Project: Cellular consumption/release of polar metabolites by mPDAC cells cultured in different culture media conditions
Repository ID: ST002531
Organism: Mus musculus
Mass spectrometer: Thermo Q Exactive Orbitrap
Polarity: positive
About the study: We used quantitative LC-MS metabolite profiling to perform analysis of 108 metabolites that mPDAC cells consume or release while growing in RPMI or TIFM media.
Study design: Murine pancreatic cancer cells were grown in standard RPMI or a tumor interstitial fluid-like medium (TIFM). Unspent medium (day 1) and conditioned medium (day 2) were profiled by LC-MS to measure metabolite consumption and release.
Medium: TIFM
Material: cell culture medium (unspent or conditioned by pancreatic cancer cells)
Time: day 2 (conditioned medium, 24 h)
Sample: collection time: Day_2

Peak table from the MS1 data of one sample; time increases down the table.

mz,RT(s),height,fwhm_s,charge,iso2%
74.539,481,1.3e5,17,-,-
94.785,481,1.2e5,18,-,-
167.062,481,1.2e5,14,-,-
152.945,481,1.2e5,19,-,-
173.116,481,1.2e5,15,-,-
82.647,481,1.2e5,17,-,-
155.740,481,1.1e5,8,-,-
90.042,481,1.0e5,9,-,-
81.207,481,9.8e4,12,-,-
82.283,481,9.6e4,11,-,-
122.084,482,6.8e5,11,-,-
159.513,482,3.9e5,11,-,-
185.093,482,3.3e5,75,-,-
638.063,482,3.0e5,12,-,-
586.852,482,2.0e5,16,-,-
506.437,482,1.8e5,14,-,-
205.905,482,1.6e5,19,-,-
107.608,482,1.5e5,17,-,-
167.051,482,1.4e5,9,-,-
98.829,482,1.4e5,13,-,-
256.784,482,1.4e5,22,-,-
98.822,482,1.3e5,10,-,-
395.816,482,1.3e5,11,-,-
102.889,482,1.3e5,9,-,-
117.451,482,1.2e5,13,-,-
74.852,482,1.2e5,12,-,-
88.810,482,1.1e5,18,-,-
109.254,482,1.0e5,12,-,-
172.017,482,9.8e4,11,-,-
87.603,482,9.1e4,11,-,-
198.089,484,9.3e5,13,-,-
116.057,484,7.9e5,11,-,-
121.100,484,7.2e5,17,-,-
116.063,484,6.6e5,15,-,-
116.088,484,5.0e5,17,-,-
121.073,484,3.5e5,5,-,-
662.512,484,2.5e5,15,-,-
121.069,484,2.4e5,11,-,-
159.569,484,2.2e5,12,-,-
523.464,484,2.2e5,22,-,-
